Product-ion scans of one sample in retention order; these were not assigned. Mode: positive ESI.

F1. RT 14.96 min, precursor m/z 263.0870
m/z	INTENSITY
84.0454	18
130.0504	100
131.0541	3
134.0451	26
136.0397	9
164.0347	9
182.0449	15
200.0563	8
210.0403	14
217.0824	6
227.0668	3
228.0508	26
235.0934	3
245.0772	3

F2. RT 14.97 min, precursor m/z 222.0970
m/z	INTENSITY
74.0612	5
103.0398	7
120.0664	5
128.0715	2
132.0661	2
140.0710	3
146.0816	3
158.0820	10
176.0924	54
177.0958	2
186.0768	12
222.0980	100

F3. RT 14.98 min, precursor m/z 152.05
m/z	INTENSITY
58.0661	14
59.0740	19
62.9593	1
134.0612	2
152.0477	100

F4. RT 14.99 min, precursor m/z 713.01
m/z	INTENSITY
70.0533	3
79.1144	2
134.9282	3
247.0915	6
294.9928	4
309.0063	3
354.9707	5
355.0124	100
356.0142	17
357.0094	86
358.0099	27
359.0083	82
713.0096	35

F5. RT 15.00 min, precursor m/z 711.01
m/z	INTENSITY
247.0932	3
294.9899	3
296.9864	3
303.0230	2
309.0069	3
311.0034	8
355.0125	100
356.0164	16
357.0096	88
358.0107	10
379.8396	3
711.0154	31

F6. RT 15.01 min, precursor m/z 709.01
m/z	INTENSITY
294.9916	2
309.0082	2
355.0119	84
356.0129	3
709.0166	100

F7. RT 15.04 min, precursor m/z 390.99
m/z	INTENSITY
57.0710	10
71.0865	22
113.1331	3
149.0238	100
150.0269	3
167.0345	27
279.1604	3
355.0123	19

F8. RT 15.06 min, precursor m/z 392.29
m/z	INTENSITY
57.0710	13
71.0865	21
113.1330	5
149.0238	100
150.0271	16
167.0343	30
168.0379	4
279.1593	5
355.0124	14
356.0148	5
357.0076	16

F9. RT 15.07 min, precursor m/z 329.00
m/z	INTENSITY
63.0136	3
63.0655	2
98.9849	100
116.1180	3
174.9927	41
176.9895	15
251.0019	5
252.9975	17
253.0760	3
260.8057	3

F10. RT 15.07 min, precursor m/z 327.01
m/z	INTENSITY
92.0220	3
98.9849	100
174.9927	62
220.1268	3
251.0006	19

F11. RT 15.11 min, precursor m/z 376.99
m/z	INTENSITY
84.9121	2
286.9986	57
316.9734	2
330.9888	66
331.9923	4
376.9944	100

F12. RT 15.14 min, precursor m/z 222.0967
m/z	INTENSITY
74.0610	4
103.0398	6
114.0555	1
120.0660	5
130.0867	1
132.0661	2
140.0711	2
146.0818	2
158.0816	12
176.0923	56
177.0951	2
186.0763	10
222.0978	100

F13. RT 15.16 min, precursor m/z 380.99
m/z	INTENSITY
72.0877	2
194.0664	2
243.7804	2
289.9978	5
290.9941	39
318.9400	2
333.9880	5
334.9844	45
335.9904	3
380.9905	100

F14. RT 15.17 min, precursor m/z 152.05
m/z	INTENSITY
53.0399	1
58.0662	17
59.0740	21
93.0705	1
134.0600	2
152.0476	100

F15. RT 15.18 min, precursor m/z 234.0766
m/z	INTENSITY
70.0208	4
88.0228	4
112.0740	38
144.9936	100
148.0044	5
234.0774	85

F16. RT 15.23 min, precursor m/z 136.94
m/z	INTENSITY
62.0009	75
81.0707	100

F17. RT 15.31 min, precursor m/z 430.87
m/z	INTENSITY
136.9406	100
234.9178	73
332.8953	13

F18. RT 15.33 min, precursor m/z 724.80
m/z	INTENSITY
136.9406	77
234.9178	100
235.9208	2
332.8948	67
430.8725	10
528.8499	21
626.8213	3

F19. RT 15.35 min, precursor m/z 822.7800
m/z	INTENSITY
136.9406	53
234.9177	100
235.9207	3
332.8948	69
333.8974	3
430.8711	11
528.8495	29
626.8261	8

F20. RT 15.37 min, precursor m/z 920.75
m/z	INTENSITY
136.9406	50
234.9176	100
332.8949	77
430.8714	12
528.8500	29
626.8273	40

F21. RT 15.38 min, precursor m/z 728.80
m/z	INTENSITY
136.9405	100
137.9441	5
138.9386	58
140.9364	5
234.9176	84
235.9206	7
236.9159	94
238.9143	14
332.8948	21
333.8973	4
334.8929	58
336.8904	20
530.8456	7
532.8414	10

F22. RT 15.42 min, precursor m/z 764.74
m/z	INTENSITY
176.8759	100
372.8310	26
470.8094	10
568.7876	10

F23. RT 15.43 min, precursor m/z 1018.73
m/z	INTENSITY
136.9405	41
234.9176	100
332.8947	92
333.8984	3
430.8719	20
528.8495	39
626.8266	44
627.8270	3
724.8007	6
822.7745	3

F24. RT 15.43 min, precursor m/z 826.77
m/z	INTENSITY
136.9404	78
138.9384	46
234.9176	91
235.9213	11
236.9159	100
238.9145	12
332.8948	52
333.8969	9
334.8929	78
335.8960	9
336.8923	23
432.8703	17
530.8486	29
532.8489	23

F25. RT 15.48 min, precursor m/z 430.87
m/z	INTENSITY
136.9405	100
234.9177	72
332.8950	14

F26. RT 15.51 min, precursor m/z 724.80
m/z	INTENSITY
136.9405	71
234.9177	100
332.8948	59
430.8722	9
528.8497	24
626.8257	3

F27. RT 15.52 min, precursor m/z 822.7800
m/z	INTENSITY
136.9405	59
234.9176	100
332.8947	71
430.8720	12
528.8494	35
626.8265	10

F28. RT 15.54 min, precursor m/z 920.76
m/z	INTENSITY
136.9404	46
234.9175	100
332.8946	84
430.8717	16
528.8491	28
626.8261	32
627.8239	2

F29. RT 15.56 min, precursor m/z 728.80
m/z	INTENSITY
136.9405	100
137.9448	6
138.9385	62
234.9177	87
235.9209	12
236.9157	100
238.9144	23
332.8958	27
334.8930	61
335.8965	5
336.8917	17
432.8696	6
530.8457	12
532.8427	19

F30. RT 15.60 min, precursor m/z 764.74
m/z	INTENSITY
176.8757	100
372.8304	22
470.8073	10
568.7832	9

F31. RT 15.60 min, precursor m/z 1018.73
m/z	INTENSITY
136.9405	40
234.9176	100
332.8948	96
333.8970	3
430.8722	18
528.8494	38
626.8263	47
627.8315	2
724.7991	5
822.7702	3

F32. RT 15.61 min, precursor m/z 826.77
m/z	INTENSITY
136.9407	80
138.9386	41
234.9178	100
236.9159	98
238.9142	16
332.8952	51
334.8930	87
335.8953	6
336.8920	23
528.8467	5
530.8489	37
531.8499	5
532.8438	26
630.8185	10

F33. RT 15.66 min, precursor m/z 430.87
m/z	INTENSITY
136.9406	100
234.9177	70
332.8952	14

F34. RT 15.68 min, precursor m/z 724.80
m/z	INTENSITY
136.9406	68
234.9177	100
332.8949	55
430.8716	8
528.8497	22
626.8268	4

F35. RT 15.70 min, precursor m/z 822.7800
m/z	INTENSITY
136.9405	55
234.9177	100
332.8948	67
333.8978	2
430.8720	12
528.8497	34
626.8255	9

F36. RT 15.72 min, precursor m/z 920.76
m/z	INTENSITY
136.9405	44
234.9176	100
332.8948	77
333.8994	3
430.8736	13
528.8498	26
626.8260	34

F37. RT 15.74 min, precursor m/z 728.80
m/z	INTENSITY
136.9405	100
138.9384	58
181.1982	5
234.9183	80
235.9210	10
236.9156	86
238.9143	19
332.8938	22
334.8940	67
336.8920	20
432.8699	7
530.8448	10
531.8472	8
532.8456	9

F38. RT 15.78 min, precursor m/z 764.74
m/z	INTENSITY
136.9408	4
176.8759	100
372.8300	20
470.8087	11
568.7861	8

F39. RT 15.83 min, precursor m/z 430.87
m/z	INTENSITY
136.9406	100
234.9178	73
332.8950	14

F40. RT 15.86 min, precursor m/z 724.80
m/z	INTENSITY
136.9406	68
234.9178	100
332.8949	56
430.8722	9
528.8500	23
626.8235	3

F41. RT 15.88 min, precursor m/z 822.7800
m/z	INTENSITY
136.9406	58
234.9178	100
332.8948	72
430.8727	11
528.8491	33
626.8289	9

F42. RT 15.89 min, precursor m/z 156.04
m/z	INTENSITY
61.9345	2
74.0973	10
130.0631	10
156.0425	100

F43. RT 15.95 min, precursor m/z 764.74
m/z	INTENSITY
136.9405	4
176.8758	100
372.8307	25
470.8077	11
568.7854	7

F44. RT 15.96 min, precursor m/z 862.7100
m/z	INTENSITY
136.9403	5
176.8758	100
234.9182	2
372.8304	38
470.8059	19
568.7814	9
666.7632	13

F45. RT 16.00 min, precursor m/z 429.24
m/z	INTENSITY
65.0318	3
65.0568	3
70.0495	3
117.9512	3
136.9405	100
140.1842	4
176.8758	62
234.9177	100
255.9145	4
294.8101	4
330.8208	4
332.8940	20
401.2723	4
429.2406	72

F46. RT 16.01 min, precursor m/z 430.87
m/z	INTENSITY
136.9406	100
234.9178	76
332.8950	15

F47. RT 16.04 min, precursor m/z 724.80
m/z	INTENSITY
136.9406	72
176.8765	12
234.9176	100
332.8951	57
430.8704	4
528.8463	20

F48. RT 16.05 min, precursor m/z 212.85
m/z	INTENSITY
88.0766	16
114.8932	2
116.9242	2
212.8523	100

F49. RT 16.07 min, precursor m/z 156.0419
m/z	INTENSITY
56.9205	1
74.0975	13
91.0275	1
130.0634	11
156.0426	100

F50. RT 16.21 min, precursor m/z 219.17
m/z	INTENSITY
136.9406	100
203.1431	4
205.1595	3

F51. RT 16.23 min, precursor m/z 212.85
m/z	INTENSITY
50.9043	1
88.0767	21
89.1265	2
197.1020	2
212.8527	100

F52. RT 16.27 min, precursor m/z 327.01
m/z	INTENSITY
73.0368	3
98.9849	100
116.1551	4
131.1535	3
174.9926	53
251.0005	7
266.9842	3

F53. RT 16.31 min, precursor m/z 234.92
m/z	INTENSITY
57.0710	4
136.9406	100
160.9019	4
179.1066	6
194.8719	4
211.9263	5

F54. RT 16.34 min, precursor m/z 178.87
m/z	INTENSITY
88.0225	12
118.0373	1
143.9110	2
178.8739	100

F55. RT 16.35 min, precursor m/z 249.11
m/z	INTENSITY
100.0042	2
128.0475	3
150.0688	2
160.9675	100
161.0963	9
231.0984	9
249.1088	98

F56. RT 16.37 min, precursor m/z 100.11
m/z	INTENSITY
55.0553	32
56.9657	4
58.0298	4
59.0615	100
60.0455	3
71.9531	3
83.0865	66
94.9219	2
100.1129	16

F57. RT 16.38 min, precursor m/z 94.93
m/z	INTENSITY
50.9483	3
67.0552	6
68.0508	8
94.9304	100

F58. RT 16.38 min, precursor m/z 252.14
m/z	INTENSITY
62.9591	5
69.0345	7
98.9849	100
104.1077	74
143.0922	6
146.1929	5
162.9648	27

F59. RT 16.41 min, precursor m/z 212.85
m/z	INTENSITY
88.0765	52
90.0921	5
92.0592	4
123.8414	5
212.8521	100

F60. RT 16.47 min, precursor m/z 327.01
m/z	INTENSITY
98.9850	100
174.9927	43
251.0002	17
268.7223	3
281.8548	3

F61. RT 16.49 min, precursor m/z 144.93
m/z	INTENSITY
75.4769	6
104.4133	5
105.1906	7
121.9670	40
144.9278	100

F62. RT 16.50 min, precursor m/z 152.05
m/z	INTENSITY
58.0662	13
59.0741	17
86.0370	1
89.0606	1
115.9207	1
134.0605	2
152.0477	100

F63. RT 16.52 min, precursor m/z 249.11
m/z	INTENSITY
57.0696	2
61.0876	2
128.0476	4
150.0687	3
160.9675	84
161.0969	4
212.8582	3
216.0249	3
231.0984	3
243.9642	3
249.1089	100

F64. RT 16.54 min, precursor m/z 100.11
m/z	INTENSITY
55.0554	25
56.9658	3
58.0297	2
59.0614	100
60.0452	2
83.0864	63
100.1129	19

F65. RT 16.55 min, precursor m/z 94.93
m/z	INTENSITY
67.0553	15
68.0225	9
68.0506	37
89.8934	11
94.9305	100

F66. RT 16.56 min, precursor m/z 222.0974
m/z	INTENSITY
103.0396	3
120.0661	2
132.0660	2
134.9975	2
140.0711	2
146.0820	1
149.0240	2
158.0815	10
176.0922	51
177.0948	2
186.0768	9
222.0977	100

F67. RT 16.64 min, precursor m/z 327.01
m/z	INTENSITY
98.9849	100
174.9926	41
217.9125	2
251.0006	14
296.8467	3
320.7975	2

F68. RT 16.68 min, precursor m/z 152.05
m/z	INTENSITY
58.0221	1
58.0663	14
59.0740	19
89.0603	1
134.0605	1
152.0477	100

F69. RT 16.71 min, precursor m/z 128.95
m/z	INTENSITY
55.0553	11
57.0499	6
62.9829	12
83.0500	5
88.0765	7
112.0767	7
128.9539	100

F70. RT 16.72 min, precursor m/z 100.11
m/z	INTENSITY
55.0553	25
58.0297	4
59.0614	100
60.0453	4
82.0660	3
83.0863	63
84.0892	3
100.1127	19

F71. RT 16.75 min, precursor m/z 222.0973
m/z	INTENSITY
74.0609	2
96.0408	1
96.9210	1
103.0396	5
120.0661	2
132.0659	2
149.0233	2
158.0132	1
158.0817	10
176.0921	56
186.0764	12
197.0184	1
222.0977	100

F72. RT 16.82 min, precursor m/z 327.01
m/z	INTENSITY
98.9849	100
174.9927	53
242.8791	3
251.0008	14

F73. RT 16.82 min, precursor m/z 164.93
m/z	INTENSITY
62.9828	18
96.1312	3
119.0193	34
137.0303	5
142.0353	84
160.0462	13
164.9307	100

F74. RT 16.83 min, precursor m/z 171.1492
m/z	INTENSITY
72.0454	27
83.0864	7
89.0718	56
171.1497	100

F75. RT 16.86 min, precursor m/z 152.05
m/z	INTENSITY
58.0662	14
59.0741	21
61.0384	1
73.0836	1
79.9125	1
109.1014	2
134.0603	3
152.0477	100

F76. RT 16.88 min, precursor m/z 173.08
m/z	INTENSITY
89.0718	4
90.0747	3
98.9849	27
130.0398	4
173.0792	100

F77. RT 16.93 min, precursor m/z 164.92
m/z	INTENSITY
54.0682	3
62.9828	33
119.0198	17
142.0357	46
149.0006	4
160.0462	7
164.9206	100

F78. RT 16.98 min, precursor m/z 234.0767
m/z	INTENSITY
88.0226	3
112.0738	31
128.9539	77
144.9933	100
150.1566	4
193.1323	5
212.8266	4
234.0775	97

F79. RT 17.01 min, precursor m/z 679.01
m/z	INTENSITY
104.9930	15
128.9541	2
186.9958	47
268.9167	3
268.9991	100
351.0025	8
433.0057	23
515.0091	33
516.0111	2
597.0109	3

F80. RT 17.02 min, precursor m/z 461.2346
m/z	INTENSITY
320.1587	18
379.2325	100
380.2363	9
461.2353	16

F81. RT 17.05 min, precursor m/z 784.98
m/z	INTENSITY
104.9932	8
128.9540	85
186.9957	8
268.9982	6
292.9604	100
374.9638	30
456.9663	18
538.9706	13
620.9780	10
702.9731	2

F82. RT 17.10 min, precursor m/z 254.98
m/z	INTENSITY
90.9775	23
98.9850	2
104.9931	100
172.9801	11
186.9960	12

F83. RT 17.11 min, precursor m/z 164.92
m/z	INTENSITY
62.9827	13
108.9156	1
119.0193	2
142.0357	11
164.9210	100

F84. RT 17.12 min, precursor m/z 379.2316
m/z	INTENSITY
53.0335	1
103.9183	1
151.0846	1
192.0641	5
199.2000	1
209.0903	2
248.1384	2
320.1591	26
321.1612	1
379.2331	100

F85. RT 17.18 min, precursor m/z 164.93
m/z	INTENSITY
55.0577	2
57.9870	2
62.9829	18
72.9274	2
98.9839	2
119.0196	4
142.0356	21
164.9310	100

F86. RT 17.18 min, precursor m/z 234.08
m/z	INTENSITY
69.0708	2
73.0084	2
101.9778	2
112.0739	23
128.9540	36
144.9935	88
193.1322	8
234.0777	100

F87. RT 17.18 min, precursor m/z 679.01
m/z	INTENSITY
104.9929	16
186.9959	48
268.9991	100
270.0027	2
351.0025	7
433.0061	22
515.0092	32

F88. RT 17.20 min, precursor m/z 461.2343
m/z	INTENSITY
320.1584	16
379.2325	100
380.2357	10
461.2357	16

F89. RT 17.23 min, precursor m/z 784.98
m/z	INTENSITY
104.9929	6
128.9540	84
186.9959	8
268.9985	8
292.9603	100
374.9632	22
456.9660	20
538.9710	13
620.9754	14
702.9789	6

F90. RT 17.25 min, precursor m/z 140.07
m/z	INTENSITY
61.0273	1
68.0764	1
71.0211	1
74.0974	45
95.0860	1
98.9760	9
114.0895	6
116.9864	10
134.9970	8
140.0686	100

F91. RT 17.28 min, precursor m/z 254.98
m/z	INTENSITY
90.9774	23
98.9846	3
104.9930	100
172.9802	9
186.9958	12

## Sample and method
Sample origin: Rhodospirillales_bacterium
Instrument: Q Exactive
Preparation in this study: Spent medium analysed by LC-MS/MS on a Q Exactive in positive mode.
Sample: treatment: bacterial isolate incubation in plant exudates; method: Q Exactive, positive mode, LC-MS/MS; strain: URHD0017; material: spent medium
Project: Avena isolates exudates uptake
Accession: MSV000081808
